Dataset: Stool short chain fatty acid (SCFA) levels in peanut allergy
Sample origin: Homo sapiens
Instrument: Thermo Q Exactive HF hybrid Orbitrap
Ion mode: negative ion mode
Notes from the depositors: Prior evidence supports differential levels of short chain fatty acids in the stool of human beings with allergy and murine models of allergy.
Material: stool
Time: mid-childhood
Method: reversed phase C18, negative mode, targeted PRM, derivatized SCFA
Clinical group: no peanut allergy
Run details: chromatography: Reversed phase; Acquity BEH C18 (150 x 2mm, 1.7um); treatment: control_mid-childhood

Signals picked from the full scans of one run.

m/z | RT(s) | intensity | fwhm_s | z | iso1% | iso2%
255.9510 | 260 | 8.5e3 | 5 | - | - | -
363.8933 | 260 | 7.9e3 | 5 | - | - | -
180.9298 | 260 | 1.1e4 | 9 | - | - | -
216.8890 | 260 | 9.0e3 | 7 | - | - | -
250.9648 | 260 | 7.1e3 | 3 | - | - | -
159.9644 | 261 | 1.5e4 | 36 | - | - | -
171.8311 | 261 | 1.3e4 | 2 | - | - | -
174.9146 | 261 | 1.3e4 | 2 | - | - | -
353.8565 | 261 | 1.3e4 | 6 | - | - | -
226.8975 | 261 | 8.1e3 | 2 | - | - | -
312.0840 | 261 | 2.1e4 | 5 | - | - | -
204.8924 | 261 | 1.5e4 | 20 | - | - | -
179.9805 | 261 | 8.3e3 | 3 | - | - | -
438.8741 | 261 | 6.9e3 | 2 | - | - | -
200.1288 | 261 | 9.9e3 | 6 | - | - | -
344.8221 | 261 | 9.5e3 | 18 | - | - | -
223.9179 | 261 | 9.4e3 | 9 | - | - | -
172.9818 | 261 | 8.4e3 | 10 | - | - | -
210.9367 | 261 | 8.2e3 | 6 | - | - | -
359.8624 | 261 | 8.0e3 | 5 | - | - | -
207.9756 | 262 | 7.3e3 | 2 | - | - | -
275.9939 | 262 | 7.3e3 | 3 | - | - | -
220.9236 | 262 | 6.9e3 | 4 | - | - | -
181.0159 | 262 | 9.5e3 | 31 | - | - | -
421.8434 | 262 | 7.5e3 | 2 | - | - | -
429.8599 | 262 | 1.8e4 | 54 | - | - | -
208.9828 | 262 | 1.0e4 | 52 | - | - | -
387.8758 | 262 | 9.8e3 | 41 | - | - | -
168.9476 | 262 | 9.8e3 | 7 | - | - | -
354.8969 | 262 | 8.2e3 | 2 | - | - | -
199.0971 | 262 | 8.0e3 | 5 | - | - | -
369.8440 | 262 | 7.8e3 | 4 | - | - | -
228.9939 | 262 | 7.3e3 | 2 | - | - | -
190.9040 | 262 | 2.1e4 | 83 | - | - | -
363.8698 | 262 | 1.6e4 | 38 | - | - | -
317.9515 | 262 | 1.1e4 | 8 | - | - | -
200.9858 | 262 | 9.0e3 | 80 | - | - | -
234.9341 | 262 | 7.5e3 | 3 | - | - | -
345.8940 | 262 | 7.4e3 | 2 | - | - | -
214.8920 | 262 | 7.2e3 | 4 | - | - | -
171.8312 | 263 | 1.4e4 | 2 | - | - | -
237.8973 | 263 | 1.1e4 | 3 | - | - | -
492.8058 | 263 | 1.1e4 | 1 | - | - | -
259.9095 | 263 | 9.6e3 | 12 | - | - | -
298.9400 | 263 | 8.7e3 | 2 | - | - | -
265.0308 | 263 | 1.9e4 | 53 | - | - | -
235.8608 | 263 | 1.8e4 | 2 | - | - | -
154.0137 | 263 | 8.5e3 | 2 | - | - | -
160.9145 | 264 | 9.8e3 | 8 | - | - | -
310.8875 | 264 | 8.7e3 | 7 | - | - | -
201.0764 | 264 | 7.1e3 | 1 | - | - | -
192.8899 | 264 | 9.7e3 | 4 | - | - | -
190.0140 | 264 | 1.1e4 | 2 | - | - | -
191.9312 | 264 | 8.8e3 | 5 | - | - | -
224.8827 | 264 | 8.1e3 | 3 | - | - | -
235.9919 | 264 | 1.7e4 | 2 | - | - | -
308.8904 | 264 | 7.5e3 | 4 | - | - | -
227.9126 | 264 | 6.8e3 | 3 | - | - | -
186.9117 | 264 | 6.4e3 | 2 | - | - | -
156.9149 | 265 | 2.0e4 | 53 | - | - | -
322.9044 | 265 | 1.5e4 | 27 | - | - | -
226.8997 | 265 | 1.3e4 | 8 | - | - | -
195.9066 | 265 | 1.1e4 | 17 | - | - | -
423.8434 | 265 | 7.0e3 | 3 | - | - | -
171.8311 | 265 | 1.6e4 | 2 | - | - | -
195.9241 | 265 | 8.4e3 | 3 | - | - | -
163.0392 | 265 | 7.7e3 | 10 | - | - | -
235.8613 | 266 | 1.9e4 | 4 | - | - | -
287.9161 | 266 | 1.1e4 | 15 | - | - | -
304.9181 | 266 | 9.3e3 | 3 | - | - | -
395.9089 | 266 | 8.8e3 | 13 | - | - | -
168.9478 | 266 | 8.8e3 | 5 | - | - | -
323.9094 | 266 | 7.8e3 | 6 | - | - | -
436.8775 | 266 | 7.1e3 | 2 | - | - | -
199.0583 | 266 | 2.4e4 | 63 | - | - | -
174.9142 | 266 | 1.5e4 | 6 | - | - | -
249.9347 | 266 | 1.4e4 | 44 | - | - | -
316.8747 | 266 | 9.8e3 | 9 | - | - | -
172.9289 | 266 | 8.5e3 | 4 | - | - | -
250.9156 | 266 | 7.7e3 | 5 | - | - | -
237.8879 | 266 | 7.4e3 | 2 | - | - | -
223.9020 | 266 | 2.1e4 | 39 | - | - | -
234.9341 | 266 | 7.2e3 | 1 | - | - | -
179.9805 | 266 | 6.3e3 | 2 | - | - | -
216.8706 | 266 | 5.8e3 | 3 | - | - | -
320.9038 | 266 | 1.9e4 | 51 | - | - | -
191.9309 | 266 | 1.0e4 | 2 | - | - | -
276.9223 | 266 | 9.3e3 | 11 | - | - | -
157.0861 | 266 | 8.6e3 | 2 | - | - | -
290.8737 | 266 | 7.8e3 | 5 | - | - | -
201.9319 | 267 | 8.1e3 | 2 | - | - | -
173.1176 | 267 | 7.0e3 | 4 | - | - | -
292.9870 | 267 | 1.1e4 | 20 | - | - | -
189.0295 | 267 | 7.9e3 | 3 | - | - | -
243.9560 | 267 | 6.9e3 | 3 | - | - | -
266.9099 | 267 | 5.9e3 | 1 | - | - | -
164.0457 | 267 | 5.9e3 | 3 | - | - | -
359.8623 | 267 | 8.7e3 | 8 | - | - | -
218.9340 | 267 | 8.7e3 | 6 | - | - | -
321.9117 | 267 | 8.7e3 | 1 | - | - | -
393.8499 | 267 | 8.0e3 | 6 | - | - | -
255.9509 | 267 | 7.3e3 | 4 | - | - | -
172.8295 | 267 | 9.2e3 | 9 | - | - | -
169.9067 | 267 | 8.5e3 | 2 | - | - | -
345.9018 | 267 | 7.9e3 | 2 | - | - | -
266.8824 | 267 | 7.3e3 | 3 | - | - | -
214.8921 | 267 | 6.5e3 | 4 | - | - | -
286.9699 | 268 | 1.3e4 | 66 | - | - | -
201.0764 | 268 | 7.3e3 | 5 | - | - | -
180.9295 | 268 | 1.1e4 | 5 | - | - | -
192.8898 | 268 | 6.8e3 | 2 | - | - | -
353.8566 | 268 | 9.8e3 | 9 | - | - | -
300.9193 | 268 | 9.3e3 | 2 | - | - | -
157.0861 | 268 | 9.2e3 | 12 | - | - | -
199.0971 | 268 | 5.9e3 | 2 | - | - | -
171.8312 | 269 | 1.6e4 | 6 | - | - | -
200.9401 | 269 | 1.1e4 | 82 | - | - | -
191.9301 | 269 | 8.0e3 | 4 | - | - | -
433.8370 | 269 | 7.2e3 | 6 | - | - | -
207.0507 | 269 | 9.5e3 | 8 | - | - | -
168.9477 | 269 | 9.2e3 | 2 | - | - | -
442.8943 | 269 | 7.3e3 | 3 | - | - | -
267.9239 | 269 | 6.9e3 | 3 | - | - | -
244.9854 | 269 | 6.9e3 | 5 | - | - | -
283.0859 | 269 | 6.7e3 | 2 | - | - | -
235.8613 | 269 | 1.9e4 | 4 | - | - | -
174.9140 | 269 | 1.5e4 | 4 | - | - | -
264.9286 | 269 | 1.0e4 | 45 | - | - | -
168.8355 | 269 | 1.0e4 | 17 | - | - | -
299.8277 | 269 | 7.6e3 | 4 | - | - | -
327.8597 | 269 | 7.2e3 | 2 | - | - | -
210.9368 | 269 | 7.1e3 | 3 | - | - | -
189.8884 | 269 | 6.5e3 | 2 | - | - | -
283.9294 | 270 | 1.0e4 | 34 | - | - | -
426.8073 | 270 | 9.8e3 | 12 | - | - | -
362.9028 | 270 | 8.9e3 | 6 | - | - | -
492.8060 | 270 | 8.8e3 | 13 | - | - | -
386.8626 | 270 | 8.8e3 | 3 | - | - | -
298.9424 | 270 | 8.1e3 | 3 | - | - | -
160.9134 | 270 | 1.0e4 | 2 | - | - | -
369.9221 | 270 | 8.4e3 | 21 | - | - | -
321.9117 | 270 | 6.5e3 | 2 | - | - | -
295.1049 | 270 | 2.6e4 | 5 | - | - | -
186.1129 | 270 | 1.0e4 | 25 | - | - | -
221.8422 | 270 | 6.5e3 | 3 | - | - | -
218.9820 | 271 | 2.7e4 | 63 | - | - | -
196.9462 | 271 | 1.7e4 | 100 | - | - | -
200.1287 | 271 | 9.2e3 | 21 | - | - | -
220.9236 | 271 | 7.1e3 | 2 | - | - | -
388.8743 | 271 | 6.7e3 | 2 | - | - | -
333.8777 | 271 | 6.7e3 | 4 | - | - | -
235.9901 | 271 | 1.9e4 | 5 | - | - | -
190.0140 | 271 | 1.8e4 | 2 | - | - | -
226.9001 | 271 | 1.2e4 | 9 | - | - | -
168.9478 | 271 | 9.5e3 | 2 | - | - | -
356.9243 | 271 | 8.2e3 | 12 | - | - | -
208.8367 | 271 | 8.1e3 | 12 | - | - | -
310.8876 | 271 | 7.0e3 | 6 | - | - | -
369.8440 | 271 | 6.8e3 | 3 | - | - | -
162.9117 | 271 | 8.1e3 | 8 | - | - | -
278.8534 | 271 | 6.0e3 | 3 | - | - | -
191.9308 | 272 | 8.3e3 | 3 | - | - | -
401.9258 | 272 | 7.1e3 | 5 | - | - | -
222.9834 | 272 | 5.7e3 | 2 | - | - | -
418.8462 | 272 | 9.4e3 | 10 | - | - | -
290.8736 | 272 | 8.6e3 | 5 | - | - | -
172.9289 | 272 | 8.6e3 | 12 | - | - | -
255.9509 | 272 | 7.3e3 | 8 | - | - | -
272.8805 | 272 | 6.8e3 | 4 | - | - | -
171.8311 | 272 | 1.4e4 | 5 | - | - | -
180.9294 | 272 | 1.1e4 | 7 | - | - | -
160.9130 | 272 | 1.0e4 | 9 | - | - | -
289.0239 | 272 | 1.0e4 | 2 | - | - | -
218.9341 | 272 | 8.4e3 | 11 | - | - | -
172.9818 | 272 | 7.6e3 | 5 | - | - | -
214.0330 | 272 | 7.5e3 | 2 | - | - | -
246.9234 | 272 | 7.3e3 | 2 | - | - | -
236.9362 | 272 | 5.9e3 | 2 | - | - | -
207.9756 | 273 | 8.7e3 | 24 | - | - | -
292.8704 | 273 | 7.5e3 | 4 | - | - | -
159.9810 | 273 | 7.5e3 | 10 | - | - | -
172.8672 | 273 | 7.1e3 | 5 | - | - | -
238.8707 | 273 | 7.0e3 | 5 | - | - | -
194.9267 | 273 | 6.9e3 | 2 | - | - | -
214.9701 | 273 | 6.6e3 | 3 | - | - | -
259.0138 | 273 | 1.3e4 | 31 | - | - | -
243.9560 | 273 | 8.3e3 | 2 | - | - | -
244.9853 | 273 | 7.5e3 | 5 | - | - | -
199.0971 | 273 | 6.9e3 | 2 | - | - | -
373.9054 | 273 | 6.6e3 | 2 | - | - | -
249.9187 | 273 | 1.1e4 | 61 | - | - | -
168.9475 | 273 | 9.9e3 | 3 | - | - | -
204.9663 | 273 | 9.6e3 | 35 | - | - | -
201.9319 | 273 | 7.7e3 | 16 | - | - | -
405.8766 | 273 | 7.6e3 | 17 | - | - | -
240.9027 | 273 | 7.2e3 | 2 | - | - | -
288.9533 | 273 | 7.1e3 | 4 | - | - | -
191.9294 | 273 | 6.5e3 | 6 | - | - | -
182.9767 | 274 | 1.7e4 | 103 | - | - | -
269.9063 | 274 | 8.7e3 | 28 | - | - | -
161.8490 | 274 | 7.5e3 | 8 | - | - | -
175.0604 | 274 | 7.0e3 | 4 | - | - | -
254.9057 | 274 | 6.1e3 | 2 | - | - | -
186.8874 | 274 | 5.9e3 | 2 | - | - | -
237.9074 | 274 | 5.9e3 | 2 | - | - | -
223.9178 | 274 | 7.9e3 | 15 | - | - | -
228.9939 | 274 | 6.6e3 | 3 | - | - | -
256.9207 | 274 | 5.6e3 | 4 | - | - | -
180.9119 | 274 | 8.0e3 | 4 | - | - | -
216.8889 | 274 | 7.9e3 | 6 | - | - | -
284.9248 | 274 | 6.5e3 | 3 | - | - | -
438.8740 | 274 | 5.7e3 | 2 | - | - | -
166.9605 | 274 | 5.6e3 | 4 | - | - | -
235.9922 | 274 | 1.4e4 | 3 | - | - | -
207.0507 | 274 | 8.7e3 | 18 | - | - | -
182.9209 | 274 | 8.0e3 | 24 | - | - | -
282.9365 | 274 | 7.0e3 | 3 | - | - | -
214.8920 | 274 | 5.6e3 | 3 | - | - | -
187.0606 | 275 | 7.0e3 | 3 | - | - | -
174.9141 | 275 | 1.5e4 | 6 | - | - | -
259.9095 | 275 | 7.4e3 | 33 | - | - | -
335.8966 | 275 | 7.3e3 | 2 | - | - | -
369.8441 | 275 | 6.9e3 | 3 | - | - | -
298.9400 | 275 | 6.1e3 | 2 | - | - | -
281.8548 | 275 | 5.6e3 | 3 | - | - | -
235.8613 | 275 | 1.8e4 | 6 | - | - | -
224.8827 | 275 | 8.6e3 | 9 | - | - | -
168.9478 | 275 | 8.3e3 | 3 | - | - | -
202.9179 | 276 | 7.2e3 | 2 | - | - | -
183.9125 | 276 | 7.1e3 | 2 | - | - | -
196.9433 | 276 | 1.4e4 | 91 | - | - | -
222.8856 | 276 | 1.1e4 | 91 | - | - | -
201.0763 | 276 | 8.7e3 | 68 | - | - | -
283.0859 | 276 | 7.9e3 | 2 | - | - | -
234.9341 | 276 | 7.4e3 | 16 | - | - | -
173.1176 | 276 | 7.2e3 | 7 | - | - | -
158.0144 | 276 | 5.9e3 | 2 | - | - | -
293.0612 | 276 | 1.7e4 | 5 | - | - | -
171.8313 | 276 | 1.5e4 | 8 | - | - | -
314.8509 | 276 | 7.3e3 | 2 | - | - | -
267.9239 | 276 | 7.0e3 | 4 | - | - | -
237.8974 | 276 | 1.3e4 | 28 | - | - | -
266.9100 | 276 | 7.6e3 | 4 | - | - | -
353.8566 | 276 | 7.2e3 | 6 | - | - | -
245.1030 | 276 | 5.8e3 | 3 | - | - | -
154.9953 | 277 | 2.0e4 | 60 | - | - | -
198.8850 | 277 | 1.1e4 | 5 | - | - | -
250.9648 | 277 | 9.3e3 | 12 | - | - | -
191.9311 | 277 | 8.6e3 | 6 | - | - | -
169.8343 | 277 | 7.6e3 | 2 | - | - | -
268.9209 | 277 | 7.0e3 | 9 | - | - | -
240.9027 | 277 | 6.0e3 | 1 | - | - | -
308.8903 | 277 | 5.4e3 | 2 | - | - | -
190.0140 | 277 | 1.1e4 | 4 | - | - | -
319.8883 | 277 | 7.6e3 | 6 | - | - | -
221.8422 | 277 | 5.4e3 | 2 | - | - | -
235.9900 | 277 | 1.8e4 | 10 | - | - | -
210.9832 | 277 | 1.1e4 | 32 | - | - | -
244.9853 | 277 | 8.3e3 | 15 | - | - | -
163.0392 | 277 | 7.2e3 | 11 | - | - | -
243.9561 | 277 | 7.0e3 | 2 | - | - | -
171.9404 | 277 | 6.6e3 | 2 | - | - | -
198.0788 | 278 | 6.4e3 | 6 | - | - | -
180.9296 | 278 | 9.7e3 | 4 | - | - | -
391.8883 | 278 | 7.9e3 | 26 | - | - | -
470.2525 | 278 | 2.2e4 | 3 | - | - | -
242.8998 | 278 | 6.6e3 | 4 | - | - | -
168.9471 | 278 | 6.5e3 | 3 | - | - | -
310.1159 | 278 | 1.1e4 | 3 | - | - | -
401.9258 | 278 | 7.6e3 | 9 | - | - | -
327.8597 | 278 | 6.8e3 | 5 | - | - | -
389.8918 | 279 | 8.1e3 | 5 | - | - | -
168.9195 | 279 | 5.4e3 | 2 | - | - | -
172.8295 | 279 | 7.0e3 | 11 | - | - | -
332.9324 | 279 | 6.4e3 | 9 | - | - | -
373.1158 | 279 | 6.3e3 | 2 | - | - | -
317.8924 | 279 | 5.3e3 | 2 | - | - | -
442.8945 | 279 | 7.2e3 | 2 | - | - | -
192.8898 | 279 | 7.0e3 | 11 | - | - | -
181.9312 | 280 | 8.3e3 | 13 | - | - | -
198.0460 | 280 | 5.5e3 | 3 | - | - | -
464.8790 | 280 | 5.5e3 | 3 | - | - | -
164.8353 | 280 | 6.4e3 | 3 | - | - | -
238.8707 | 280 | 6.2e3 | 3 | - | - | -
423.8436 | 280 | 6.1e3 | 2 | - | - | -
353.8570 | 280 | 6.0e3 | 4 | - | - | -
384.8848 | 280 | 7.7e3 | 15 | - | - | -
244.8975 | 280 | 6.1e3 | 5 | - | - | -
310.8876 | 280 | 5.8e3 | 2 | - | - | -
168.9475 | 280 | 7.5e3 | 3 | - | - | -
199.0971 | 280 | 6.3e3 | 3 | - | - | -
190.0140 | 281 | 1.9e4 | 2 | - | - | -
284.9248 | 281 | 6.6e3 | 5 | - | - | -
195.9065 | 281 | 6.4e3 | 5 | - | - | -
284.9161 | 281 | 6.3e3 | 3 | - | - | -
390.9019 | 281 | 5.5e3 | 3 | - | - | -
365.8895 | 281 | 8.1e3 | 5 | - | - | -
187.0606 | 281 | 7.6e3 | 11 | - | - | -
416.8473 | 281 | 6.5e3 | 3 | - | - | -
237.9075 | 281 | 6.0e3 | 3 | - | - | -
203.0920 | 281 | 5.6e3 | 2 | - | - | -
324.9427 | 281 | 1.1e4 | 44 | - | - | -
186.9386 | 281 | 8.7e3 | 67 | - | - | -
164.0345 | 281 | 6.5e3 | 9 | - | - | -
393.8499 | 281 | 6.1e3 | 3 | - | - | -
388.8744 | 281 | 5.9e3 | 3 | - | - | -
180.9301 | 282 | 1.1e4 | 2 | - | - | -
191.9296 | 282 | 7.9e3 | 5 | - | - | -
172.9289 | 282 | 7.5e3 | 2 | - | - | -
281.8548 | 282 | 6.7e3 | 3 | - | - | -
231.8711 | 282 | 9.1e3 | 4 | - | - | -
341.9058 | 282 | 8.7e3 | 3 | - | - | -
160.9142 | 282 | 8.3e3 | 2 | - | - | -
229.9370 | 282 | 6.2e3 | 5 | - | - | -
176.8999 | 282 | 5.8e3 | 2 | - | - | -
218.9340 | 282 | 7.9e3 | 3 | - | - | -
345.9019 | 282 | 7.6e3 | 5 | - | - | -
171.9404 | 282 | 6.4e3 | 11 | - | - | -
208.9733 | 282 | 5.8e3 | 4 | - | - | -
154.0137 | 283 | 7.1e3 | 16 | - | - | -
200.9190 | 283 | 6.7e3 | 6 | - | - | -
180.9229 | 283 | 1.4e4 | 31 | - | - | -
191.9305 | 283 | 7.8e3 | 9 | - | - | -
180.9293 | 283 | 1.3e4 | 6 | - | - | -
160.9138 | 283 | 1.1e4 | 2 | - | - | -
214.0329 | 283 | 6.5e3 | 3 | - | - | -
494.9816 | 284 | 9.2e3 | 3 | - | - | -
400.9096 | 284 | 9.2e3 | 9 | - | - | -
172.9818 | 284 | 8.0e3 | 6 | - | - | -
399.0016 | 284 | 1.7e4 | 3 | - | - | -
436.9754 | 284 | 1.4e4 | 3 | - | - | -
498.9719 | 284 | 1.2e4 | 3 | - | - | -
492.9848 | 284 | 1.2e4 | 3 | - | - | -
461.9975 | 284 | 1.0e4 | 3 | - | - | -
492.9750 | 284 | 9.7e3 | 3 | - | - | -
494.9720 | 284 | 8.4e3 | 2 | - | - | -
224.8827 | 284 | 7.9e3 | 27 | - | - | -
194.9268 | 284 | 5.5e3 | 4 | - | - | -
174.9140 | 285 | 1.5e4 | 6 | - | - | -
341.9058 | 285 | 9.2e3 | 7 | - | - | -
290.8736 | 285 | 8.5e3 | 9 | - | - | -
325.9066 | 285 | 7.9e3 | 52 | - | - | -
285.9271 | 285 | 6.2e3 | 2 | - | - | -
202.9179 | 285 | 6.0e3 | 5 | - | - | -
162.9117 | 285 | 6.0e3 | 5 | - | - | -
384.8940 | 285 | 7.4e3 | 9 | - | - | -
168.9479 | 285 | 1.0e4 | 5 | - | - | -
389.8918 | 285 | 7.8e3 | 27 | - | - | -
236.7587 | 285 | 6.8e3 | 6 | - | - | -
235.8616 | 286 | 1.5e4 | 7 | - | - | -
171.8310 | 286 | 1.1e4 | 6 | - | - | -
207.8774 | 286 | 8.7e3 | 19 | - | - | -
203.0557 | 286 | 5.5e3 | 3 | - | - | -
220.9237 | 286 | 8.4e3 | 3 | - | - | -
278.0395 | 286 | 8.4e3 | 3 | - | - | -
252.8835 | 286 | 7.8e3 | 14 | - | - | -
273.0479 | 286 | 8.8e3 | 2 | - | - | -
216.8889 | 286 | 7.9e3 | 7 | - | - | -
159.9810 | 286 | 7.3e3 | 6 | - | - | -
373.9055 | 286 | 6.1e3 | 4 | - | - | -
254.9057 | 286 | 5.0e3 | 2 | - | - | -
156.9867 | 286 | 7.6e3 | 8 | - | - | -
277.9066 | 286 | 7.1e3 | 2 | - | - | -
268.9208 | 286 | 6.3e3 | 5 | - | - | -
198.8849 | 287 | 9.6e3 | 4 | - | - | -
360.0511 | 287 | 6.2e3 | 3 | - | - | -
255.9510 | 287 | 5.7e3 | 3 | - | - | -
191.1072 | 287 | 5.0e3 | 3 | - | - | -
168.9478 | 287 | 7.2e3 | 2 | - | - | -
231.8536 | 287 | 7.0e3 | 5 | - | - | -
388.8744 | 287 | 6.5e3 | 3 | - | - | -
236.9121 | 287 | 6.2e3 | 2 | - | - | -
266.9100 | 287 | 5.7e3 | 4 | - | - | -
206.8397 | 287 | 5.0e3 | 3 | - | - | -
216.9091 | 287 | 8.8e3 | 45 | - | - | -
198.8943 | 287 | 7.2e3 | 12 | - | - | -
168.9194 | 287 | 5.7e3 | 2 | - | - | -
183.9125 | 287 | 5.6e3 | 2 | - | - | -
171.8311 | 287 | 1.1e4 | 4 | - | - | -
345.9020 | 287 | 7.7e3 | 3 | - | - | -
179.9805 | 287 | 6.0e3 | 2 | - | - | -
199.0971 | 287 | 5.9e3 | 4 | - | - | -
174.9964 | 288 | 1.5e4 | 5 | - | - | -
160.9140 | 288 | 9.8e3 | 4 | - | - | -
292.8705 | 288 | 7.9e3 | 68 | - | - | -
168.9478 | 288 | 6.9e3 | 2 | - | - | -
282.8801 | 288 | 6.9e3 | 9 | - | - | -
221.8422 | 288 | 6.4e3 | 3 | - | - | -
179.0343 | 288 | 6.0e3 | 5 | - | - | -
426.8073 | 288 | 5.6e3 | 2 | - | - | -
244.8974 | 288 | 8.3e3 | 13 | - | - | -
284.9248 | 288 | 5.8e3 | 2 | - | - | -
269.0491 | 288 | 5.7e3 | 2 | - | - | -
189.0763 | 288 | 5.3e3 | 2 | - | - | -
172.9289 | 288 | 7.5e3 | 26 | - | - | -
276.9222 | 288 | 6.6e3 | 2 | - | - | -
423.8433 | 288 | 6.6e3 | 3 | - | - | -
237.9075 | 288 | 6.5e3 | 6 | - | - | -
246.9234 | 289 | 6.0e3 | 5 | - | - | -
319.8883 | 289 | 6.8e3 | 3 | - | - | -
